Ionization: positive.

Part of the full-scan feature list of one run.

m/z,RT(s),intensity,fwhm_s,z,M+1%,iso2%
992.530,48,1.1e2,2,-,-,-
542.722,48,2.6e3,2,-,-,-
458.761,48,2.0e3,3,-,-,-
206.879,48,1.9e3,3,-,-,-
544.722,48,1.4e3,3,-,-,-
292.841,48,1.4e3,3,-,-,-
122.920,48,1.3e3,3,-,-,-
460.760,48,9.3e2,2,-,-,-
208.882,48,6.3e2,3,-,-,-
626.688,48,4.9e2,2,-,-,-
710.650,48,4.4e2,2,-,-,-
794.610,48,4.3e2,2,-,-,-
526.751,48,4.2e2,2,-,-,-
628.688,48,3.5e2,6,-,-,-
878.569,48,3.5e2,2,-,-,-
124.922,48,3.3e2,3,-,-,-
796.608,48,3.2e2,2,-,-,-
374.803,48,3.1e2,2,-,-,-
712.645,48,3.0e2,2,-,-,-
442.792,48,2.6e2,2,-,-,-
274.869,48,2.6e2,3,-,-,-
1046.488,48,2.3e2,2,-,-,-
784.592,48,1.9e2,2,-,-,-
1030.509,48,1.5e2,3,-,-,-
1216.423,48,1.4e2,3,-,-,-
1122.449,48,1.4e2,3,-,-,-
1114.463,48,1.2e2,3,-,-,-
963.528,48,1.2e2,3,-,-,-
1260.387,48,1.1e2,2,-,-,-
1384.341,48,1.1e2,3,-,-,-
1200.422,48,1.1e2,3,-,-,-
208.970,49,1.3e2,2,-,-,-
996.520,49,1.3e2,3,-,-,-
1055.483,49,1.1e2,3,-,-,-
222.984,49,5.8e2,2,-,-,-
296.062,49,3.3e2,2,-,-,-
222.026,49,1.7e2,3,-,-,-
240.861,50,1.4e3,4,-,-,-
341.811,50,1.3e3,4,-,-,-
139.912,50,1.3e3,4,-,-,-
846.567,50,9.2e2,5,-,-,-
747.614,50,8.0e2,4,-,-,-
381.073,50,7.0e2,5,-,-,-
947.519,50,6.8e2,4,-,-,-
949.519,50,5.4e2,3,-,-,-
444.761,50,4.9e2,4,-,-,-
1048.473,50,4.6e2,3,-,-,-
242.861,50,4.0e2,4,-,-,-
1149.426,50,3.6e2,3,-,-,-
1252.377,50,2.8e2,4,-,-,-
1250.377,50,2.7e2,4,-,-,-
830.589,50,2.2e2,7,-,-,-
951.518,50,2.0e2,3,-,-,-
808.601,50,1.8e2,3,-,-,-
931.552,50,1.8e2,4,-,-,-
1032.504,50,1.5e2,5,-,-,-
909.558,50,1.4e2,4,-,-,-
933.548,50,1.4e2,4,-,-,-
1034.497,50,1.4e2,5,-,-,-
1254.382,50,1.4e2,4,-,-,-
1236.391,50,1.2e2,5,-,-,-
322.971,50,1.1e2,3,-,-,-
644.664,50,1.7e3,4,-,-,-
543.712,50,1.2e3,4,-,-,-
745.616,50,1.1e3,4,-,-,-
646.663,50,9.1e2,4,-,-,-
545.712,50,6.3e2,4,-,-,-
848.569,50,5.9e2,5,-,-,-
606.699,50,2.6e2,4,-,-,-
648.666,50,2.3e2,4,-,-,-
1151.430,50,2.3e2,5,-,-,-
729.643,50,2.1e2,5,-,-,-
212.840,50,1.7e2,5,-,-,-
830.599,50,1.6e2,4,-,-,-
414.743,50,1.4e2,5,-,-,-
1052.482,50,1.3e2,4,-,-,-
630.692,50,1.2e2,5,-,-,-
818.549,50,1.1e2,4,-,-,-
104.101,51,8.9e2,11,-,-,-
749.616,51,1.6e2,4,-,-,-
850.577,51,1.5e2,5,-,-,-
105.110,51,1.4e2,6,-,-,-
104.355,51,1.3e2,3,-,-,-
130.047,51,4.2e2,10,1,8,-
148.058,51,3.8e2,11,1,10,-
515.692,51,1.9e2,5,-,-,-
517.688,52,1.1e2,3,-,-,-
582.975,54,1.2e2,2,-,-,-
381.065,55,3.2e3,6,-,-,-
383.072,55,6.8e2,4,-,-,-
543.124,55,6.1e2,7,1,23,-
482.023,55,3.4e2,3,-,-,-
365.098,55,1.4e2,7,-,-,-
600.895,55,1.3e2,2,-,-,-
384.066,55,1.2e2,3,-,-,-
499.947,55,5.0e2,4,1,19,36
614.910,55,3.8e2,3,-,-,-
715.865,55,1.9e2,3,-,-,-
616.910,55,1.6e2,3,-,-,-
517.963,55,1.4e2,4,-,-,-
513.957,56,2.4e3,6,1,20,34
263.012,56,5.1e2,8,1,10,15
649.887,56,1.2e2,4,-,-,-
346.042,56,1.8e2,3,-,-,-
277.027,57,2.6e2,4,-,-,-
308.084,57,6.2e2,6,1,15,8
118.085,57,1.5e2,4,-,-,-
951.000,58,1.7e2,7,-,-,-
988.961,58,1.6e2,6,-,-,-
913.053,58,1.6e2,4,1,48,-
745.128,58,1.2e2,5,-,-,-
396.045,59,1.9e3,6,1,20,25
476.003,59,1.2e3,6,1,18,25
358.091,59,9.1e2,4,1,18,14
196.042,59,8.7e2,5,1,12,13
585.103,59,4.0e2,3,1,29,22
834.083,59,1.7e2,5,1,57,-
913.044,59,1.7e2,4,1,46,-
818.114,59,1.6e2,3,-,-,-
952.990,59,1.5e2,4,1,35,-
937.018,59,1.3e2,6,-,-,-
833.093,59,1.3e2,3,-,-,-
490.168,59,1.2e2,4,-,-,-
584.120,59,1.1e2,3,-,-,-
968.971,59,5.9e2,4,1,34,74
836.084,59,3.5e2,4,1,41,56
954.959,59,2.3e2,3,1,42,78
972.970,59,1.9e2,4,1,45,53
966.975,59,1.5e2,4,1,45,-
462.005,59,1.5e2,6,-,-,-
359.095,59,1.4e2,4,-,-,-
116.069,59,1.4e2,7,-,-,-
935.020,59,1.3e2,5,-,-,-
146.062,60,1.5e2,5,-,-,-
491.968,60,1.2e2,8,1,25,-
497.981,60,1.1e2,4,-,-,-
493.968,61,2.7e2,7,1,32,57
230.986,62,1.3e2,14,-,-,-
322.966,70,1.2e2,5,-,-,-
324.964,71,3.7e2,5,-,-,-
231.972,71,2.7e2,8,-,-,-
326.963,71,1.8e2,5,1,16,23
236.950,71,1.8e2,9,-,-,-
233.966,71,1.4e2,10,-,-,-
229.963,72,1.3e2,7,-,-,-
140.995,73,1.4e2,10,-,-,-
141.957,74,2.5e2,28,-,-,-
177.039,74,1.4e2,6,-,-,-
140.994,76,1.5e2,75,-,-,-
479.953,78,3.8e2,4,-,-,-
118.084,78,3.1e2,3,1,6,-
481.950,78,2.3e2,3,-,-,-
477.952,78,1.2e2,3,-,-,-
277.029,79,1.3e2,8,-,-,-
184.983,82,2.7e2,85,-,-,-
101.964,82,1.4e2,25,-,-,-
186.974,85,1.5e2,17,-,-,-
143.957,86,4.1e2,83,-,-,-
145.953,86,2.0e2,71,-,-,-
309.089,87,4.2e2,8,-,-,-
308.079,87,1.9e3,9,-,-,-
310.083,87,2.3e2,9,1,16,-
179.046,87,1.7e2,9,-,-,-
291.968,87,1.2e2,7,-,-,-
440.976,89,1.2e2,8,-,-,-
289.977,89,2.0e2,11,-,-,-
685.995,92,1.4e2,10,1,29,52
494.969,94,2.6e2,7,-,-,-
414.012,94,1.8e2,8,1,17,-
495.964,95,6.4e2,7,1,23,28
196.042,95,5.0e2,7,1,13,17
491.969,95,3.4e2,7,1,21,-
411.004,95,2.8e2,8,-,-,-
968.970,95,2.3e2,5,1,37,77
358.092,95,4.0e2,6,1,18,13
396.048,95,1.6e2,7,-,-,-
931.022,95,1.2e2,6,-,-,-
493.967,96,1.1e3,8,-,-,-
256.974,96,2.6e2,4,-,-,-
146.062,96,1.8e2,9,-,-,-
639.023,96,1.4e2,6,-,-,-
178.033,96,1.5e2,10,-,-,-
251.964,96,1.2e2,7,-,-,-
496.962,97,1.4e2,4,-,-,-
254.986,100,4.7e2,12,1,15,-
211.961,100,1.3e2,13,-,-,-
213.961,100,4.6e2,12,1,12,54
228.964,100,2.2e2,12,-,-,-
326.962,101,1.2e2,10,-,-,-
256.971,101,3.6e2,13,-,-,-
141.957,107,2.1e2,52,-,-,-
332.128,107,3.1e2,3,1,20,-
186.968,107,1.9e2,7,-,-,-
101.021,109,1.2e2,7,-,-,-
182.078,110,1.7e2,5,1,13,-
217.964,111,2.0e2,7,-,-,-
171.988,111,1.7e2,7,-,-,-
507.984,118,2.4e2,3,1,19,54
132.098,120,5.7e2,5,1,11,-
186.968,124,1.7e2,16,-,-,-
